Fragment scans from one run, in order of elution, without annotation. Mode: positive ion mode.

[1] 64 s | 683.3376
683.3375:40 680.3275:8 652.3025:5 585.2679:5 584.2651:12 539.2781:4 529.2515:6 528.2449:28 527.2432:100 509.2336:3 431.1906:7 430.1878:30 424.2134:6 398.1956:5 380.1881:4 370.1975:3 367.1898:3 343.1523:10 325.1410:5 317.1346:5 313.1772:6 287.1307:9 286.1274:48 268.1157:12 260.1098:16 254.1363:7 244.1136:5 242.0986:9 211.0905:4 189.0673:16 171.0558:6 169.1120:8 155.0588:24 129.0765:4 127.0606:13 70.0314:9

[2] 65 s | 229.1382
215.0760:5 186.0736:6 181.0787:6 171.0792:4 170.0392:5 167.0609:4 160.0513:5 159.0703:5 157.0570:4 156.0552:9 153.1185:5 149.0576:6 147.0700:4 144.0562:7 142.0792:4 134.0351:21 130.0388:7 129.0765:10 125.0442:4 122.0380:4 120.0540:12 116.0438:100 115.0262:4 114.0272:4 113.0796:4 112.0589:6 110.0434:23 103.0261:9 98.0307:4 95.0340:4 94.0353:4 86.0653:57 84.0499:29 83.0287:5 72.0488:5 70.0321:46

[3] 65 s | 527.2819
527.2887:95 329.1718:12 286.1340:13 274.1262:11 272.1472:18 268.1244:23 256.1153:18 254.1339:17 244.1157:18 240.1215:11 236.1234:18 226.1389:15 226.1020:15 217.1004:16 203.0830:17 199.0886:16 197.1102:22 189.0672:15 187.0885:14 175.0981:21 171.0910:19 171.0547:13 169.1125:30 169.0762:11 163.0179:10 158.0697:12 156.0590:19 155.0587:100 147.0534:14 136.0509:15 129.0769:47 127.0608:47 110.0440:28 86.0656:20 84.0492:11 70.0317:32

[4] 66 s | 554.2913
554.2894:23 535.2589:4 479.2570:7 451.2583:4 311.1599:13 302.1429:9 301.1386:45 283.1636:5 283.1266:5 255.1320:4 254.1356:10 245.1170:8 244.1481:4 244.1137:58 236.1238:18 227.1055:5 226.1389:9 226.1018:31 212.0859:6 198.1061:5 197.1094:4 189.0684:4 171.0545:4 169.1120:13 169.0759:17 156.0612:12 155.0589:100 147.0532:5 141.0783:11 136.0511:5 129.0767:12 128.0643:6 127.0610:63 110.0437:6 84.0492:4 70.0319:17

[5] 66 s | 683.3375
683.3372:39 680.3237:6 652.3066:4 585.2693:5 584.2657:15 539.2775:4 529.2499:5 528.2469:28 527.2431:100 495.2524:4 431.1900:8 430.1866:31 424.2135:7 398.1964:5 380.1860:4 367.1895:4 343.1512:15 325.1417:4 317.1347:5 313.1757:5 287.1289:8 286.1272:50 268.1153:13 260.1100:18 254.1353:8 244.1130:4 242.0983:9 211.0912:4 189.0672:16 171.0557:5 169.1120:10 156.0604:4 155.0589:27 129.0768:4 127.0613:18 70.0313:9

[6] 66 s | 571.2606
571.2628:100 569.3022:10 514.2303:6 417.1737:9 325.1408:7 313.1595:5 312.1553:23 286.1260:4 272.1551:4 268.1166:8 256.1332:4 255.1313:26 247.0965:17 244.1133:6 243.0647:3 226.1025:5 215.0958:6 212.1210:5 211.0927:3 189.0669:6 175.0981:7 171.0544:8 167.0597:9 158.0701:5 156.0597:4 155.0589:39 143.0574:4 140.0586:3 129.0767:11 127.0610:38 115.0595:4 112.0593:5 110.0436:3 86.0664:4 86.0287:4 70.0318:13

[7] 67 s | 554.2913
554.2895:24 535.2594:3 497.2677:4 479.2577:7 451.2629:4 312.1602:3 311.1613:10 302.1422:8 301.1391:41 283.1639:4 283.1269:5 255.1324:4 254.1347:7 245.1177:8 244.1501:3 244.1140:55 236.1234:14 227.1038:3 226.1380:8 226.1019:27 212.0857:6 198.1060:6 189.0681:3 171.0558:3 169.1120:10 169.0757:15 156.0607:11 155.0589:100 147.0527:6 141.0783:9 136.0504:4 129.0767:8 128.0636:4 127.0609:57 110.0438:4 70.0315:13

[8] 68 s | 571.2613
571.2638:100 569.3015:9 568.3101:3 514.2287:5 418.1743:3 417.1727:9 325.1408:4 313.1586:5 312.1563:23 304.1228:3 294.1444:4 286.1282:5 268.1161:7 256.1328:3 255.1308:23 247.0961:14 244.1128:6 243.0650:5 226.1032:3 215.0968:5 212.1209:4 189.0676:5 175.0983:9 171.0552:8 167.0600:9 158.0698:6 156.0595:6 155.0590:35 140.0578:3 129.0772:8 127.0611:36 115.0604:3 112.0598:4 110.0439:3 86.0661:4 70.0318:10

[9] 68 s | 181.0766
179.1166:3 163.0639:3 150.0553:3 149.0462:3 145.0518:5 136.0501:2 135.0669:18 134.9726:2 134.0561:7 133.0512:100 132.0440:3 125.0453:5 124.0249:5 123.0627:4 122.0568:25 121.0496:97 120.0422:4 118.0294:3 109.0486:8 109.0241:3 108.0406:7 107.0322:7 98.9456:4 95.0292:2 94.0346:4 93.0159:3 91.0237:2 80.0182:3

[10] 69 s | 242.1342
229.0929:12 214.0679:17 197.1094:62 197.0695:5 186.0707:5 170.0402:5 169.1123:22 156.0548:12 154.0473:7 153.0796:5 152.0824:11 151.0993:5 141.0776:18 137.0470:5 130.0411:8 129.0771:20 129.0408:21 123.0177:6 121.0547:5 120.0545:22 116.9585:11 113.0785:10 110.0436:36 108.0158:6 103.0250:7 98.9461:21 95.0306:5 91.0243:12 87.0679:5 86.0653:100 85.0116:7 84.0496:38 84.0134:98 83.0303:5 70.0316:26 69.0353:6

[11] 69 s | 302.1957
300.1124:5 287.1389:5 246.1160:5 245.1128:47 229.1370:6 217.1167:37 200.0891:13 199.1615:11 189.1022:10 188.0514:5 175.0982:7 175.0656:5 172.0903:6 158.0697:4 156.0541:7 152.0491:4 147.0892:4 146.0373:4 141.0782:10 136.0510:9 130.0773:5 130.0603:6 130.0399:7 129.0765:47 120.0546:22 112.0591:6 110.0435:23 103.0257:4 98.0308:14 91.0244:6 87.0684:4 86.0654:100 84.0497:30 84.0127:5 72.0480:4 70.0314:33

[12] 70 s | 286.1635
284.1204:6 273.0860:16 258.0610:20 242.1022:7 229.1379:14 211.0943:7 183.1292:24 175.0964:19 169.0727:10 167.0602:7 158.0714:7 156.0544:15 155.0587:12 147.0884:7 143.0934:7 141.0785:14 136.0508:16 129.0771:41 128.0576:6 127.0606:40 120.0539:27 119.0222:6 116.0428:9 115.0585:8 112.0587:21 111.0464:9 110.0436:63 98.0306:6 95.0317:8 93.0144:8 91.0245:8 86.0655:38 84.0498:44 84.0132:11 72.0476:10 70.0313:100

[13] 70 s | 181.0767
181.0769:4 179.1164:4 164.0478:3 163.0633:5 153.0794:4 151.0636:3 150.0574:4 145.0507:2 136.0553:4 135.0666:20 134.0531:9 133.0506:100 132.0424:4 125.0465:2 122.0569:32 121.0494:84 120.0473:3 118.0393:4 118.0252:5 117.0324:3 116.9591:2 115.0279:3 111.0264:2 110.0438:7 109.0469:8 109.0223:5 108.0410:7 107.0323:11 98.9458:4 95.0295:3 94.0345:3 93.0150:2 84.0508:4 83.0290:2 80.0172:7 79.0217:3

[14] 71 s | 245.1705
229.0946:5 215.0708:3 214.0682:11 198.1124:4 197.0709:4 186.0713:6 181.0763:4 175.0681:4 170.0380:5 165.0791:5 156.0556:8 154.0511:6 147.0885:5 144.0576:4 139.0624:4 136.0499:7 132.0754:5 130.0797:4 130.0604:7 130.0411:6 129.0768:18 125.0448:5 120.0546:27 115.0267:3 112.0598:4 110.0436:23 103.0252:8 91.0250:7 87.0696:5 86.0655:100 84.0495:40 84.0129:10 83.0291:4 72.0473:4 70.0312:13 69.0361:8

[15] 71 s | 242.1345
229.0916:10 214.0681:21 198.1124:6 197.1096:66 195.0934:4 179.0981:5 175.0973:5 170.0407:3 169.1132:16 156.0525:5 152.0821:10 151.1006:4 147.0882:3 141.0780:15 141.0422:9 136.0501:5 130.0637:5 130.0403:5 129.0766:20 129.0407:12 123.0167:4 120.0547:15 113.0803:10 110.0430:25 108.0165:4 107.0431:4 103.0246:3 98.9455:20 96.0502:4 91.0237:5 87.0691:3 86.0655:100 85.0154:3 84.0495:34 84.0131:83 70.0311:14

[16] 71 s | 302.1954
300.1133:4 287.1368:5 245.1139:34 244.1284:4 229.1398:4 217.1157:26 200.0891:8 199.1625:10 189.1046:9 175.0977:4 175.0672:7 158.0701:4 156.0538:5 155.0590:5 147.0898:5 146.0370:4 144.0545:5 143.0602:5 141.0779:10 136.0507:12 130.0619:9 130.0404:5 129.0771:44 127.0612:5 120.0545:25 116.0449:5 112.0601:7 110.0437:25 98.0310:8 91.0239:10 86.0655:100 86.0291:4 84.0498:42 84.0133:4 72.0478:6 70.0317:29

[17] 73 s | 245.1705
229.0911:7 214.0686:9 202.0703:5 198.1125:4 197.1096:4 197.0748:4 187.0777:4 181.0778:8 171.0712:4 160.0530:4 158.0701:5 156.0563:6 154.0522:9 152.0684:4 147.0898:3 144.0576:4 141.0420:3 137.0455:5 132.0578:4 130.0626:7 130.0407:7 129.0772:14 125.0443:4 121.0575:4 120.0541:22 110.0444:18 103.0269:5 91.0228:8 87.0697:7 86.0657:100 84.0493:28 84.0129:8 83.0287:4 72.0498:4 70.0321:10 69.0365:8

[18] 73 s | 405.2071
405.2075:24 294.1712:7 232.1005:8 231.0961:38 199.1618:5 189.0702:3 186.0715:13 175.0987:5 173.1082:5 171.0901:3 171.0540:4 167.0602:3 159.0901:7 159.0690:5 157.0742:3 156.0563:3 155.0587:6 147.0895:31 143.0950:4 143.0575:4 136.0508:13 131.0642:3 130.0609:37 129.0770:39 127.0614:6 121.0568:10 120.0545:100 115.0590:3 112.0585:3 110.0439:12 86.0656:18 86.0296:4 84.0494:21 84.0131:7 72.0476:4 70.0319:9

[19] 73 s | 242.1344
229.0935:14 214.0679:16 197.1102:39 186.0722:6 185.0873:4 181.0744:5 175.0977:4 170.0378:5 169.1131:13 165.0800:5 156.0543:8 154.0484:5 152.0858:8 141.0779:11 141.0420:6 137.0460:6 136.0544:5 134.9715:5 130.0611:7 130.0400:5 129.0764:15 129.0410:14 120.0539:10 116.9584:6 113.0800:8 112.0593:7 110.0440:26 98.9466:23 95.0281:4 91.0238:8 86.0655:100 85.0161:5 84.0496:35 84.0133:78 70.0313:18 69.0358:4

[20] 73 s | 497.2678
497.2650:9 353.2104:5 311.1612:10 268.1243:4 254.1354:9 245.1160:5 244.1140:32 240.1208:6 236.1235:14 227.0906:4 226.1397:8 226.1019:6 212.0856:6 197.1094:7 189.0673:6 188.0904:6 187.0883:50 183.1290:5 175.0980:5 173.0715:4 171.0555:7 169.1126:13 167.0604:4 156.0593:13 155.0588:100 141.0782:4 136.0510:7 129.0773:26 128.0645:7 127.0609:60 120.0545:8 110.0434:8 86.0661:8 86.0290:4 84.0493:7 70.0317:12

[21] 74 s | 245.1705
229.0927:8 214.0689:11 202.0691:3 187.0764:4 186.0690:3 181.0772:7 174.0690:4 171.0728:3 170.0372:4 160.0540:3 159.0685:5 156.0553:6 154.0509:7 152.1194:3 146.0367:3 144.0574:4 142.0424:3 137.0468:3 136.0515:5 132.0561:5 130.0630:5 130.0393:4 129.0766:15 120.0543:26 112.0592:6 110.0438:14 107.0439:3 103.0260:5 91.0240:7 87.0685:5 86.0654:100 84.0498:33 84.0129:7 82.0336:3 70.0320:11 69.0366:8

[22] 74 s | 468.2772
468.2768:83 261.1861:4 260.1832:15 244.1150:5 229.1129:3 226.1000:5 210.0772:8 209.0738:61 197.1093:6 189.0663:4 183.1296:8 182.0800:16 181.0773:100 175.0984:9 171.0557:7 169.0770:4 158.0700:6 156.0550:6 155.0589:19 148.0925:4 147.0892:44 147.0520:4 143.0936:4 143.0575:5 141.0782:5 136.0511:11 130.0610:32 129.0768:40 127.0605:17 120.0544:15 115.0598:5 110.0435:14 86.0657:22 84.0495:18 84.0133:5 70.0320:19

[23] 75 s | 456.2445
456.2498:100 353.2086:28 343.1632:34 286.1625:34 268.1217:34 251.0990:16 244.1134:20 240.1521:11 240.1293:16 226.1007:15 211.1265:30 209.0755:19 197.1092:15 189.1040:29 184.1330:11 183.1295:86 181.0781:12 175.0985:10 173.0706:11 171.0549:79 156.0568:21 155.0589:80 147.0537:15 143.0938:16 143.0573:31 136.0509:16 129.0765:29 127.0610:40 120.0540:20 115.0594:12 112.0583:16 110.0435:30 86.0652:30 86.0291:21 84.0500:16 70.0316:43

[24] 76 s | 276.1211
231.0963:12 205.0805:3 191.0684:2 189.0546:6 188.0508:68 186.0712:14 170.0388:9 159.0697:12 158.0702:3 147.0400:3 146.0365:56 144.0569:15 143.0493:3 142.0424:2 136.0518:4 132.0564:9 130.0401:9 129.0767:4 121.0582:9 120.0541:100 118.0380:12 115.0269:2 110.0436:7 103.0259:6 98.9465:4 91.0241:6 86.0650:2 84.0497:7 84.0131:15 72.0483:3 70.0318:5

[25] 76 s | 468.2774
468.2767:83 268.1230:4 261.1079:5 260.1826:17 244.1137:5 226.1007:4 211.1271:3 210.0776:8 209.0744:55 197.1087:3 189.0671:4 187.0876:4 183.1292:8 182.0794:14 181.0771:100 175.0981:4 171.0552:6 158.0694:5 156.0544:5 155.0587:18 148.0930:3 147.0894:48 143.0932:3 143.0576:4 141.0775:5 136.0514:8 130.0608:31 129.0770:42 127.0613:14 120.0541:8 115.0596:4 110.0433:13 86.0657:19 84.0496:17 84.0127:8 70.0316:19

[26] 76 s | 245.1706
229.0929:6 215.0698:3 214.0682:9 202.0701:3 197.0753:3 187.0755:3 186.0721:4 181.0785:3 172.0878:3 171.0704:2 170.0383:5 156.0558:5 154.0489:3 147.0892:3 141.0392:3 139.0637:3 137.0464:3 136.0510:3 132.0550:3 130.0638:3 130.0390:5 129.0768:13 121.0589:4 120.0542:19 114.0284:3 110.0439:18 108.0163:3 103.0252:4 91.0235:5 87.0693:2 86.0655:100 85.0155:3 84.0496:27 84.0137:4 70.0314:6 69.0368:11

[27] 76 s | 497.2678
497.2679:8 311.1605:11 283.1639:4 268.1248:4 261.1105:4 254.1356:11 245.1164:5 244.1136:35 240.1201:6 237.1259:4 236.1239:13 227.0877:4 226.1387:8 226.1025:7 212.0840:9 197.1093:6 189.0671:5 188.0908:5 187.0881:47 175.0987:6 173.0704:4 171.0549:7 169.1122:11 169.0784:4 167.0607:4 156.0605:12 155.0588:100 136.0518:5 129.0764:19 128.0646:5 127.0611:62 120.0539:7 110.0439:10 86.0653:5 84.0498:5 70.0319:16

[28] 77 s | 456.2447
456.2486:100 353.2087:32 343.1627:35 286.1635:42 268.1213:40 251.0993:18 245.0986:15 244.1142:22 240.1536:11 240.1278:18 226.1032:15 211.1261:23 209.0748:23 197.1091:16 189.1035:26 183.1294:99 173.0716:13 171.0551:87 169.1127:14 169.0770:14 156.0558:24 155.0590:88 147.0525:21 143.0943:13 143.0579:42 141.0776:14 136.0518:17 129.0771:44 127.0608:51 120.0543:37 112.0599:20 110.0441:29 86.0658:37 86.0293:24 84.0499:13 70.0319:42

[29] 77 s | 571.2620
571.2640:100 569.2995:5 514.2316:3 417.1746:6 329.1823:2 325.1401:3 313.1581:5 312.1557:25 295.1293:2 294.1439:3 286.1272:2 268.1177:3 256.1331:4 255.1311:25 247.0961:9 244.1134:2 243.0643:5 237.1190:2 215.0966:6 213.1085:2 212.1221:4 189.0677:3 175.0988:7 172.0873:2 171.0550:3 167.0603:8 158.0701:6 156.0589:3 155.0587:21 140.0574:4 129.0772:3 127.0612:23 116.0430:2 115.0594:4 112.0595:4 70.0319:9

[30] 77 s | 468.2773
468.2773:77 261.1089:5 260.1835:15 244.1155:4 242.1708:3 226.1024:3 211.1274:4 210.0771:9 209.0744:59 197.1102:5 187.0876:3 183.1299:7 182.0799:13 181.0772:100 175.0975:6 173.0712:4 171.0551:5 158.0691:4 156.0556:5 155.0591:15 148.0930:4 147.0893:48 143.0941:3 143.0574:4 136.0508:9 131.0633:3 130.0610:29 129.0769:36 127.0608:13 120.0545:9 110.0433:12 86.0655:17 86.0291:4 84.0499:16 84.0131:6 70.0318:18

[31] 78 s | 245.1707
230.0938:2 229.0938:6 228.0831:3 215.0717:3 214.0693:10 202.0680:2 200.0514:2 187.0705:3 186.0716:2 181.0759:4 171.0698:2 156.0554:2 147.0877:3 141.0401:3 139.0631:3 136.0542:2 132.0539:2 130.0637:6 130.0397:4 129.0773:6 125.0454:3 120.0546:12 110.0441:20 103.0248:4 98.0305:2 95.0308:3 93.0136:2 91.0238:4 87.0683:5 86.0657:100 84.0495:19 84.0133:4 72.0476:2 70.0313:11 69.0363:8

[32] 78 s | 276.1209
231.0970:13 205.0787:3 191.0673:3 189.0550:5 188.0510:72 187.0757:2 186.0714:11 170.0400:9 159.0702:8 158.0674:2 156.0577:3 155.0606:3 147.0393:4 146.0367:50 144.0569:15 142.0412:3 136.0515:5 132.0558:8 130.0399:5 129.0766:7 121.0573:6 120.0544:100 118.0389:8 116.9594:3 112.0585:2 110.0433:7 103.0260:6 98.9454:3 91.0248:4 86.0649:2 84.0499:8 84.0135:14 70.0314:5

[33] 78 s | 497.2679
497.2685:9 311.1599:11 283.1629:3 268.1255:5 261.1102:4 254.1362:10 245.1186:5 244.1138:32 240.1178:6 236.1226:10 226.1392:8 226.1032:6 212.0857:6 197.1104:7 189.0686:6 188.0912:6 187.0882:49 183.1307:4 175.0970:4 173.0714:4 171.0548:4 169.1123:10 167.0606:3 163.0186:4 156.0584:15 155.0589:100 136.0513:8 129.0772:25 128.0642:6 127.0611:63 120.0553:5 115.0597:5 110.0437:11 86.0658:7 84.0495:6 70.0316:15

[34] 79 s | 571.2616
571.2637:100 569.3022:5 514.2287:4 417.1738:7 329.1816:2 325.1401:3 313.1579:4 312.1558:23 304.1212:3 295.1305:2 294.1443:3 286.1272:2 272.1587:2 268.1160:4 256.1324:4 255.1308:27 247.0959:13 244.1143:2 243.0648:4 215.0965:5 215.0678:2 212.1218:4 189.0677:3 175.0986:7 171.0557:5 167.0603:10 158.0703:6 156.0599:3 155.0589:23 140.0574:3 129.0772:4 128.0633:2 127.0611:28 115.0592:4 112.0593:4 70.0318:10

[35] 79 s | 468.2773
468.2773:78 268.1224:4 261.1091:7 260.1827:16 251.0988:3 244.1138:3 229.1143:3 226.1007:4 210.0776:9 209.0743:59 197.1107:4 187.0880:3 183.1286:7 182.0803:13 181.0772:100 175.0973:3 173.0704:4 171.0547:5 156.0557:6 155.0587:17 148.0933:3 147.0892:44 143.0581:4 136.0513:9 131.0645:3 130.0611:33 129.0766:37 127.0610:12 120.0541:10 115.0597:4 110.0434:9 86.0655:18 86.0295:4 84.0496:17 84.0128:7 70.0315:19

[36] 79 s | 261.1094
261.1096:9 259.1291:8 233.1116:4 197.1094:15 188.0864:8 188.0520:6 170.0457:10 169.1117:8 155.0584:30 154.0507:43 153.0433:5 152.0847:4 147.0210:7 146.0369:4 141.0784:7 137.0530:6 136.0512:86 134.9715:5 130.0406:4 129.0777:8 120.0540:69 119.0235:14 116.9597:12 114.0276:5 113.0798:4 113.0438:16 110.0436:17 108.0226:4 107.0211:100 103.0257:13 98.9463:29 98.0304:11 91.0240:22 86.0649:7 84.0489:15 70.0319:23

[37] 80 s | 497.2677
497.2661:9 311.1599:10 261.1100:9 254.1359:8 245.1171:5 244.1143:34 240.1224:4 236.1236:12 226.1381:9 226.1017:6 212.0859:5 197.1098:7 189.0677:5 188.0907:8 187.0880:45 183.1289:4 181.0770:4 175.0972:6 171.0553:6 169.1125:13 169.0766:4 163.0177:5 156.0594:15 155.0591:100 143.0583:4 139.0614:4 136.0510:9 129.0773:20 128.0643:7 127.0611:64 120.0543:8 110.0434:14 86.0654:9 86.0289:4 84.0496:7 70.0317:13

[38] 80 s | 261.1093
261.1086:8 259.1303:4 233.1143:5 197.1085:9 188.0878:9 188.0518:4 170.0471:12 164.0509:3 156.0556:4 155.0585:22 154.0506:41 153.0431:7 147.0205:9 141.0779:4 137.0521:5 136.0507:75 130.0403:4 129.0765:4 121.0385:3 120.0542:42 119.0226:16 116.9597:7 114.0280:3 113.0440:17 110.0436:8 108.0238:7 107.0211:100 103.0255:10 98.9461:19 98.0309:16 91.0240:18 86.0656:5 86.0292:4 84.0498:11 84.0125:4 70.0316:18

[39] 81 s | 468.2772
468.2768:82 286.1345:3 268.1243:5 261.1105:12 260.1827:16 251.0985:4 244.1142:5 210.0785:9 209.0742:65 197.1089:4 191.0621:3 187.0871:4 183.1289:8 182.0796:14 181.0772:100 175.0974:4 173.0703:4 171.0552:6 158.0712:4 156.0551:5 155.0589:19 148.0923:3 147.0894:44 143.0937:4 143.0563:4 136.0512:13 130.0607:32 129.0768:39 127.0605:13 120.0537:9 112.0593:4 110.0437:10 86.0652:20 84.0494:17 84.0135:6 70.0319:21

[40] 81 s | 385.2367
229.1379:3 217.1003:5 185.1446:14 183.1288:2 175.0992:4 174.0749:8 173.0711:100 171.0554:2 156.0562:3 155.0585:3 143.0940:3 143.0587:3 136.0515:7 129.0765:10 127.0602:5 120.0541:6 112.0594:2 110.0433:6 86.0654:14 84.0494:6 72.0476:7 70.0315:19

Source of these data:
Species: Paenibacillus
Acquired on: impact HD
Sample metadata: treatment: coffee extract; medium: Nutrient Broth; material: bacterial culture extract; time: 48 h
Data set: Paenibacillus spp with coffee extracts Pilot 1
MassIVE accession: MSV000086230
